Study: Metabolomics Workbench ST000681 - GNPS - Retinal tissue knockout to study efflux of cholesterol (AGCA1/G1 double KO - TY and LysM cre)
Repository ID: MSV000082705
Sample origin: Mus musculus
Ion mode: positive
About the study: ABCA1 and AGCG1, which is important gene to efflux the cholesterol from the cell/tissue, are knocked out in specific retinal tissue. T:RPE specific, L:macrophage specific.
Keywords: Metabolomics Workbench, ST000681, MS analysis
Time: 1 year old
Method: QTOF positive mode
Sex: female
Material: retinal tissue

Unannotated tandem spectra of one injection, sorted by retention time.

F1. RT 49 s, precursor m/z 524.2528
165.0284	15
175.0152	12
321.0283	11
331.1304	104
339.0380	12
377.0911	44
387.1908	75
395.1001	178
415.2131	16
433.1522	61
451.1633	999
453.1673	337
487.1717	11
487.2778	31
493.2130	39
503.3170	164
507.2259	62
524.2553	147

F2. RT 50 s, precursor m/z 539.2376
165.0297	12
175.0134	13
275.0679	18
321.0301	15
331.1303	158
339.0404	18
377.0909	74
387.1938	102
395.1015	231
433.1535	91
451.1641	999
453.1673	203
487.2781	13
493.2065	33
503.3129	70
507.2262	63
524.2587	113
539.2418	315

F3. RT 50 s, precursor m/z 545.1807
321.0331	21
331.1307	110
377.0878	46
387.1927	82
395.0999	167
425.1497	30
433.1559	80
451.1651	999
453.1659	188
487.2809	19
489.1200	564
493.2051	34
493.2867	21
503.3164	104
507.2278	25
524.2608	142
539.2396	791
545.1819	549

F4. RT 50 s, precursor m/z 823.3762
331.1330	34
387.1911	24
395.0994	52
409.1755	218
437.1931	999
438.2010	33
451.1631	316
453.1618	134
454.1691	50
455.1691	74
489.1189	382
503.3168	28
524.2513	28
539.2401	259
545.1813	232
545.3314	26
545.3734	35
823.3829	474

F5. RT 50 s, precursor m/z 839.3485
395.1037	26
408.1847	21
409.1713	269
424.1557	26
425.1493	309
437.1932	999
438.2006	35
439.1964	23
451.1642	133
453.1660	658
454.1732	83
455.1674	118
489.1191	195
539.2393	126
545.1849	122
545.3478	17
823.3825	464
839.3535	165

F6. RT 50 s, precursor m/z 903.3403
409.1772	135
423.1572	24
424.1595	32
425.1503	384
437.1916	694
438.1997	28
439.1943	29
451.1606	56
453.1668	999
454.1753	77
455.1703	145
489.1272	200
539.2424	57
545.1822	94
823.3777	368
839.3629	224
867.3637	32
903.3425	172

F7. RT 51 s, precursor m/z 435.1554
119.0858	176
120.0888	82
121.0935	27
133.0646	39
135.0794	104
136.0837	34
137.0853	19
199.1116	25
207.1017	26
217.1250	19
247.1357	32
261.1136	19
263.1284	252
284.1513	19
397.2018	576
414.2288	205
418.2211	197
435.1584	999

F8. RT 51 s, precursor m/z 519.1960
119.0848	27
120.0898	12
397.2030	39
414.2215	11
415.2126	11
416.2159	58
418.2245	25
435.1588	164
437.1926	463
455.1697	999
455.2555	144
459.1759	110
502.2852	38
519.1959	95

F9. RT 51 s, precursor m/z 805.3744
391.1730	90
416.2149	24
435.1596	28
437.1936	999
455.1690	171
455.2573	24
459.1752	53
502.2902	17
519.1984	36
519.2696	27
519.3335	73
805.3724	241

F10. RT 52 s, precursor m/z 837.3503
391.1714	93
405.1563	13
416.2171	21
421.2171	44
422.2176	45
423.1573	597
423.2189	52
437.1940	999
438.1956	36
439.2038	34
453.1679	868
455.1683	60
459.1733	18
495.2146	73
519.2042	21
519.3269	26
652.5389	43
805.3685	310

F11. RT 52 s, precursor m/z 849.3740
415.2112	54
416.2145	98
417.2179	84
418.2193	41
422.2198	31
423.1573	305
423.2192	34
433.2437	33
434.2492	33
435.1608	999
437.1935	427
453.1685	586
495.2175	35
652.5355	29
805.3732	73
837.3748	139
837.5477	51
849.3740	326

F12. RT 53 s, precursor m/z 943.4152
437.1956	40
453.1686	999
473.1461	104
529.2092	186
867.3752	109
943.4047	137

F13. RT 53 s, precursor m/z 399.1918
83.0505	65
119.0861	479
133.0639	226
149.0233	121
227.0436	126
235.1466	108
251.1325	95
251.1941	87
283.1075	93
287.0681	141
313.2410	102
317.1157	142
337.1794	70
343.1306	857
355.2813	123
372.2435	336
372.3101	999
399.1967	791

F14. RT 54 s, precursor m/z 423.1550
119.0857	15
175.0129	33
227.0461	44
235.1509	16
287.0679	75
299.1647	17
317.1200	33
343.1319	310
349.0889	15
350.1009	48
355.1139	15
372.2446	32
372.3080	233
399.1937	229
399.2624	45
399.3111	31
406.1655	46
423.1578	999

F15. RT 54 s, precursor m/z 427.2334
59.0629	234
119.0849	37
227.0444	31
287.0676	37
294.0430	23
343.1311	195
350.1020	47
372.2425	47
372.3099	92
399.1977	145
399.2443	27
406.1635	45
410.3169	20
423.1580	999
423.2279	21
423.2579	29
423.2779	23
427.2370	255

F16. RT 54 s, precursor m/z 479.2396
287.0723	36
343.1326	160
350.0954	36
372.3126	109
381.1103	48
399.1946	162
399.3145	27
406.1617	40
410.2883	27
410.3253	28
419.1856	189
423.1571	999
427.1435	126
427.2360	367
427.3033	59
427.3433	30
462.2266	112
479.2393	606

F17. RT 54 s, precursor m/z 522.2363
260.9926	39
337.0236	65
343.1319	30
372.3126	21
393.0864	318
399.1951	19
419.1849	79
423.1583	176
427.1447	17
427.2366	76
449.1494	999
462.2231	26
466.1737	19
479.1648	18
479.2402	217
479.3242	62
505.2279	41
522.2383	152

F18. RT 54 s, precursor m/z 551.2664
59.0627	31
260.9949	60
337.0244	134
393.0820	445
399.1960	15
419.1788	39
423.1598	79
427.1385	13
427.2317	40
449.1498	999
453.1706	82
462.2231	16
466.1771	16
479.2426	109
479.3268	39
491.1227	23
522.2422	130
551.2666	248

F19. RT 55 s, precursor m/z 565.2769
59.0630	91
260.9921	12
337.0222	21
393.0868	103
419.1796	12
423.1578	31
449.1459	302
451.1620	16
453.1650	74
479.2439	30
479.3287	11
491.1252	29
509.2179	125
522.2349	43
551.1453	25
551.2636	196
551.3475	12
565.2800	999

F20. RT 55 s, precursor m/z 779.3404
365.1365	732
381.1086	49
393.0859	49
436.1579	15
437.1932	934
449.1506	142
451.1642	17
453.1676	39
479.2339	17
509.2173	143
522.2436	18
551.2657	88
565.2817	999
779.3452	234

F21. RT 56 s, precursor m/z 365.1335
163.0748	855
243.0976	9
301.1457	13
343.1535	165
360.1808	35
365.1355	999

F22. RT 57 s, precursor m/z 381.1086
163.0750	136
343.1553	77
360.1870	11
363.9786	11
365.1360	999
365.2251	13
365.2644	12
381.1097	639

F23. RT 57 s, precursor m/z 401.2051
59.0625	525
88.1120	65
89.1152	26
119.0838	20
133.0644	47
134.0697	25
163.0751	61
187.1143	24
188.1136	27
233.1182	23
234.1207	22
343.1577	86
365.1361	935
381.1101	999
381.2032	33
381.2376	23
381.2776	27
401.2041	215

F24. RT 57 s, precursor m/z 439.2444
119.0852	999
133.0640	126
159.1151	31
163.0788	31
187.1107	32
188.1136	37
234.1157	43
261.1100	211
343.1570	62
345.1299	30
365.1338	986
381.1083	878
381.2603	37
384.1856	32
401.2071	316
401.2986	31
401.3814	29
439.2400	197

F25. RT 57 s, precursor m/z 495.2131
161.1319	10
261.1141	11
327.2020	14
365.1349	35
381.1104	34
401.2059	18
435.1587	53
439.2000	45
439.2451	14
439.2661	8
457.1613	10
457.1806	7
457.2505	198
467.3236	10
484.3046	197
484.3496	12
484.3797	23
495.2144	999

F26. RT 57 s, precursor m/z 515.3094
59.0629	280
119.0866	10
261.1168	9
365.1399	17
381.1173	18
435.1581	45
437.1913	10
439.2105	25
439.2491	9
457.2552	92
457.2878	10
484.3079	103
484.3814	14
495.2166	863
515.3133	999

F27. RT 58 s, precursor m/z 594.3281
88.1127	38
299.2592	10
381.1128	15
435.1683	19
457.2576	48
484.3079	79
495.2126	610
497.3092	12
498.3719	11
515.1900	18
515.3124	999
515.3848	14
515.4171	12
538.2647	19
577.2799	15
594.3268	279

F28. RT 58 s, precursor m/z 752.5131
133.0858	39
277.2124	16
365.1349	16
381.1209	18
435.1506	29
439.1892	16
439.2662	14
457.2589	44
484.3152	69
495.2120	574
497.3053	15
498.3735	14
515.3099	999
515.3895	17
538.2776	28
594.3345	389
735.4915	54
752.5162	792

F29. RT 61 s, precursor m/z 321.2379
133.0631	11
149.0224	87
150.0258	147
151.0276	163
207.0914	20
207.1750	9
211.1106	16
239.1362	14
253.2533	13
263.2379	11
267.1733	30
267.1978	13
281.1653	55
281.2036	9
281.2193	10
281.2537	33
299.2600	27
321.2393	999

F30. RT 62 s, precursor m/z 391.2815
149.0223	213
167.0336	31
321.2408	127
335.1252	999
335.2210	23
335.2583	12
391.2816	54

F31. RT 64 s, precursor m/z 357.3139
59.0626	159
189.1643	19
207.1727	140
227.0489	41
235.1669	81
267.1950	38
283.1097	40
284.2165	40
339.1666	33
339.2062	59
339.2421	19
340.1769	39
351.0991	999
351.1944	20
351.2123	20
351.2393	68
351.2633	18
357.3151	28

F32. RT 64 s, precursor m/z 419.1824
145.1006	30
157.1037	26
159.0795	100
159.1154	31
173.1296	76
187.1107	46
201.1279	40
215.1408	282
219.1370	104
313.1166	812
351.0999	284
351.2122	30
369.1843	210
369.3016	26
371.1985	134
386.2088	238
386.2454	29
419.1817	999

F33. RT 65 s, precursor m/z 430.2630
119.0852	38
133.0615	24
159.0794	35
173.1304	28
201.1266	27
215.1430	109
219.1343	42
313.1182	329
351.1005	116
369.1859	88
369.2962	23
371.1883	37
371.2049	20
386.2132	140
413.1723	19
413.2175	61
419.1832	999
419.3028	28

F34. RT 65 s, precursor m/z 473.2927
59.0625	999
156.1357	26
159.1153	55
187.1124	81
309.1721	23
313.1189	79
351.1001	24
383.1831	27
386.2065	42
415.2183	29
419.1826	296
419.3143	22
425.2304	59
443.2322	25
456.1671	89
456.2809	349
460.2658	95
460.3515	37

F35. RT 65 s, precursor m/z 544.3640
88.1123	57
184.0723	245
187.1084	16
313.1269	24
351.0983	11
415.2103	11
419.1809	95
419.3255	12
425.2266	10
456.1720	27
456.2865	127
456.3293	13
460.2632	22
473.1559	11
473.2639	999
473.3388	96

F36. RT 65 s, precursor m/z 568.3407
124.9984	17
184.0723	669
419.1863	12
456.2842	20
473.2630	152
473.3450	13
544.3449	109
550.3230	43
568.3386	999

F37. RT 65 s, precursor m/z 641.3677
124.9988	15
184.0722	687
473.2591	69
473.3347	19
544.3412	49
550.3297	51
568.3386	999
641.3652	263

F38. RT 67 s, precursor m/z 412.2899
59.0519	68
117.0923	43
133.0634	112
149.0233	681
205.0851	296
256.2635	119
263.2033	85
279.0965	64
313.1426	999
313.2281	51
313.2810	77
318.1206	45
318.3030	520
366.1442	83
366.2149	73
366.2613	371
395.2656	159
412.2845	233

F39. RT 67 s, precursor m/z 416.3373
119.0856	999
120.0875	666
133.0644	136
135.0822	153
136.0839	91
149.0235	184
205.0825	149
245.1167	57
264.1243	91
313.1439	500
318.2975	235
366.2613	263
395.2628	179
399.2040	131
399.2477	230
412.2857	130
412.3070	121
416.3356	344

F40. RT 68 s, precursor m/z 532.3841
121.0646	35
133.0850	126
165.0914	62
177.1112	53
209.1184	45
233.1923	67
277.2146	130
313.1440	47
359.2051	141
403.2342	123
415.2122	117
416.2131	72
416.3409	64
471.3311	258
488.3008	45
488.3557	502
515.3527	401
532.3863	999

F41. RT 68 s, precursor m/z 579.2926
165.0892	32
233.1892	65
277.2137	104
301.1408	614
313.1468	25
315.1781	26
359.2089	67
403.2322	118
415.2062	48
416.2151	54
416.3348	35
471.3283	141
488.3573	232
515.3575	342
532.2400	46
532.2989	33
532.3788	999
579.2940	108

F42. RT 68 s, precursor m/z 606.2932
233.1892	34
277.2182	67
301.1405	999
359.2059	88
403.2265	60
415.2115	47
416.2187	57
441.2361	31
471.3321	145
488.3535	243
515.3554	343
532.2397	41
532.3821	870
547.2181	97
579.2672	46
579.3004	104
579.4138	69
606.2949	461

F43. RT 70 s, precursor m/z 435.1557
119.0837	22
135.0773	17
143.0118	18
171.1191	18
199.0731	185
207.1011	96
217.1186	18
263.1266	107
264.1306	21
299.1637	311
301.1361	29
317.1150	54
397.2013	734
399.2187	192
399.2510	918
399.3181	70
399.3643	23
435.1589	999

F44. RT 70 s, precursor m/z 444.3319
121.0652	40
133.0857	39
165.0914	37
199.0741	72
207.1034	32
229.0003	24
263.1300	35
299.1626	141
315.1827	149
317.1135	32
397.2010	338
399.2068	67
399.2509	482
399.3220	48
427.2074	25
427.3111	211
435.1561	999
444.3382	269

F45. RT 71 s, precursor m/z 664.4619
133.0850	10
354.2824	12
384.0500	11
385.2741	999
397.2036	14
435.1578	22
444.3322	15
448.3447	244
467.3590	18
484.2923	14
484.3872	30
508.2895	16
526.2953	630
647.4348	15
664.4634	136

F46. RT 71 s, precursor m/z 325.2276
59.0628	80
88.1122	31
165.0795	47
176.1056	224
236.2451	64
246.2261	75
264.2390	59
274.9859	30
275.1945	30
282.2538	69
300.2586	134
308.2236	41
316.1061	32
317.1143	999
317.1541	62
317.1985	65
317.2850	37
325.2303	530

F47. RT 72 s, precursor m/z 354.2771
59.0512	88
87.0452	54
88.1121	234
175.1318	56
176.1060	653
264.2341	69
282.2519	63
292.9795	61
300.2599	204
307.2597	57
307.2827	80
317.1183	833
317.1965	103
319.2729	64
325.2267	999
325.2752	98
337.2233	147
354.2743	87

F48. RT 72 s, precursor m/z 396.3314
133.0639	73
133.0850	84
176.1062	106
187.1074	68
239.1475	80
300.2606	55
301.1403	368
317.1177	258
325.2287	431
325.2775	63
337.2227	71
354.2520	88
379.3051	243
379.3255	56
383.2074	90
383.2411	56
383.3320	999
396.3352	150

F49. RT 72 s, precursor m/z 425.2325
133.0641	999
187.1146	149
233.1174	165
249.1114	371
271.1538	324
291.1562	250
300.1697	185
301.1499	180
317.1149	200
325.2302	316
379.3029	260
383.2801	339
383.3296	659
396.2600	197
396.3314	175
400.2503	744
400.3114	198
425.2277	172

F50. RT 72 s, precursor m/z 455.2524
59.0623	999
119.0847	180
233.1204	63
249.1118	74
271.1497	77
291.1570	72
300.1623	63
325.2280	81
379.3055	91
383.2770	83
383.3351	203
400.2496	254
400.3041	64
423.3325	222
425.1475	84
425.2554	65
425.3365	125
440.3555	254

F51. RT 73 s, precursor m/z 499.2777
59.0630	41
133.0646	29
327.1986	26
337.1799	25
383.2785	24
383.3253	51
400.2596	89
405.1646	241
423.3302	79
425.3465	32
440.2760	23
440.3038	24
440.3563	111
455.1663	160
455.1921	46
455.2552	249
465.2238	999
499.2712	51

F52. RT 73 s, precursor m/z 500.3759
102.1279	90
119.0843	88
233.1814	58
283.1738	66
328.2064	78
400.2483	82
405.1694	455
423.3303	99
425.3665	95
440.2815	99
440.3652	103
455.1721	372
455.2487	286
455.2731	89
465.2262	999
465.2654	323
465.3117	82
500.3799	213

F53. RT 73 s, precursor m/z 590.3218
146.9804	59
184.0723	685
405.1641	65
407.2542	46
440.3552	43
455.1671	57
455.2590	83
465.2246	292
499.3915	41
500.2924	38
500.3869	65
502.3203	62
503.2335	91
520.3376	999
531.2520	180
555.2980	39
573.4054	41
590.3171	715

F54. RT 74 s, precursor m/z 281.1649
57.0741	36
121.0288	64
122.0320	71
123.0340	38
133.0643	631
135.0787	40
149.0225	597
150.0261	714
151.0278	999
151.0728	26
165.1234	24
197.1367	28
205.0833	29
207.0898	79
207.1035	23
219.1192	29
249.1127	115
281.1627	99

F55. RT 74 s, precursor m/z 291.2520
133.0624	276
141.0897	37
149.0222	492
150.0262	675
151.0280	999
206.0886	55
206.1005	74
207.0913	149
249.1088	85
249.1247	44
249.1836	77
249.2088	32
263.2262	32
274.1945	47
281.1656	89
281.2103	102
281.2488	61
291.2492	117

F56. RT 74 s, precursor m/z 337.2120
59.0626	999
133.0633	78
149.0222	64
150.0273	113
151.0286	163
151.0785	21
159.1140	20
169.0975	19
206.0899	20
249.1133	36
249.1643	34
263.2422	19
281.1658	48
281.2039	24
281.2613	26
291.1694	19
291.2289	29
337.2122	131

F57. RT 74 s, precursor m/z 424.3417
85.0298	73
133.0882	52
149.0243	53
150.0236	64
151.0298	43
239.1465	43
281.2518	34
337.1160	51
337.1776	41
337.2169	233
337.2583	71
351.0890	33
407.1594	56
407.3427	36
419.1828	973
419.2758	116
419.3149	58
424.3463	999

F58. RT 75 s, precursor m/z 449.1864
85.0289	44
117.0098	107
133.0983	31
147.0200	91
149.0345	34
165.0329	62
213.0058	42
239.1513	54
243.0180	335
337.2159	84
337.2587	29
361.0902	34
407.1601	29
417.1634	93
419.1820	455
424.2882	43
424.3424	999
449.1847	997

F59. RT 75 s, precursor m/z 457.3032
59.0626	89
147.0207	35
159.0211	24
161.1316	68
165.0317	38
243.0171	175
337.1811	24
337.2139	23
353.1883	18
417.1580	56
419.1853	171
419.3361	20
424.3425	304
447.9273	29
449.1866	466
449.2860	169
449.3456	999
457.3026	202

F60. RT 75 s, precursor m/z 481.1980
133.0642	470
159.1165	45
187.1110	45
231.1005	164
233.1164	107
249.1118	844
291.1576	127
309.1714	143
415.2075	47
419.1831	119
424.3416	110
425.2354	113
449.1816	188
449.2919	85
449.3457	424
457.2980	89
460.2643	83
481.1994	999

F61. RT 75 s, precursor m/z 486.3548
88.1136	117
133.0645	52
231.0987	107
233.1141	65
249.1120	469
291.1622	86
309.1717	43
419.1897	62
424.3458	82
425.2404	94
449.1819	203
449.2975	43
449.3420	284
457.3018	70
460.2636	71
464.2353	40
481.1982	999
486.3556	126

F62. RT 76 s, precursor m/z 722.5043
133.0857	34
177.1112	20
184.0730	325
247.2024	10
291.2326	26
481.2028	31
501.2982	56
544.3416	152
550.3292	61
568.3412	999
579.3303	11
705.4789	91
722.5035	887

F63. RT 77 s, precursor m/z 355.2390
59.0618	999
133.0631	136
149.0235	122
231.0950	106
249.1059	175
249.1621	335
261.1654	190
279.1730	359
279.2261	102
292.2567	88
297.2401	127
314.1551	119
314.2101	308
314.2492	102
314.2751	85
319.1715	930
319.2392	140
355.2380	123

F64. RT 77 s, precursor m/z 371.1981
57.0718	11
59.0620	20
71.0500	9
83.0505	12
101.0593	7
147.0796	10
147.1155	22
159.0205	226
165.0301	10
211.0499	13
215.0817	110
249.1627	10
279.1717	10
314.2110	11
319.1670	34
355.2353	15
355.2822	12
371.1984	999

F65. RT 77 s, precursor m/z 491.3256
147.1161	23
159.0202	180
184.0726	33
215.0822	103
279.1736	11
314.2127	14
319.1650	17
370.0168	13
371.1982	999
431.1761	20
491.3240	201

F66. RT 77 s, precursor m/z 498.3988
59.0579	14
89.0611	21
133.0851	63
159.0216	83
177.1125	39
184.0736	83
203.1288	14
215.0816	67
319.1643	23
327.1995	61
371.1982	999
375.1040	15
431.1684	34
481.3661	39
481.3855	34
491.2573	16
491.3246	384
498.4005	227

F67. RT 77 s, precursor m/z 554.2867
133.0843	40
159.0188	37
177.1103	28
184.0684	49
215.0839	37
327.2024	157
371.1961	999
413.2711	368
431.1655	27
481.3691	81
481.4034	21
491.2237	24
491.3245	335
498.2427	20
498.2900	17
498.3463	80
498.4000	324
554.2864	264

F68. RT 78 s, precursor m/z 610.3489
177.1094	72
184.0721	417
327.1997	119
371.1980	496
413.2694	410
415.2487	144
415.2696	73
451.1679	72
491.3265	227
498.3309	64
498.4007	317
554.2812	206
554.3043	120
569.4325	115
586.2225	184
586.3660	294
586.4507	999
610.3485	743

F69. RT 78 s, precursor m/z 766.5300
133.0855	43
165.0901	9
175.0961	10
177.1105	27
247.2039	27
273.2204	8
291.2302	70
317.2527	10
335.2588	18
554.2906	13
586.4513	28
610.3541	32
617.4249	64
634.4532	348
661.4517	107
678.4791	733
749.5039	87
766.5305	999

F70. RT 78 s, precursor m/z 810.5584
133.0857	28
175.0931	10
177.1109	31
247.2065	22
291.2323	65
335.2609	13
586.4496	22
610.3405	27
617.4233	44
634.4495	203
661.4508	62
678.4767	466
749.4985	101
766.5332	999
793.5250	61
810.5577	830

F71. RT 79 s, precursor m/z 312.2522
57.0723	218
59.0498	214
59.0674	160
121.0626	320
121.0691	115
121.1002	38
131.0838	80
137.1310	82
183.0997	999
239.1470	215
277.1767	116
295.2090	239

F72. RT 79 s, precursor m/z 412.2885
59.0540	272
87.0424	123
88.1126	159
149.0420	124
183.0990	206
277.2057	127
295.1839	422
295.2235	349
312.1589	180
325.2289	266
395.2734	320
405.1636	860
405.1873	222
405.2234	249
405.2659	999
405.3047	460
405.3315	171
412.2892	221

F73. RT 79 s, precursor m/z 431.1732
59.0619	29
147.1165	70
223.0505	106
243.0206	51
243.1711	25
261.1534	22
271.2053	25
279.1191	46
319.0494	40
325.2325	56
335.1655	25
375.1147	141
395.2671	65
405.1696	55
405.2263	37
405.2591	89
412.2966	66
431.1729	999

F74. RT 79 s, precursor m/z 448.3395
147.1160	32
215.1433	25
223.0516	104
241.0630	17
243.0185	39
271.2086	36
279.1140	53
319.0506	56
325.2250	16
335.1730	40
375.1107	133
395.2694	19
405.1671	29
405.2732	18
412.2906	18
431.1752	999
431.2692	36
448.3426	483
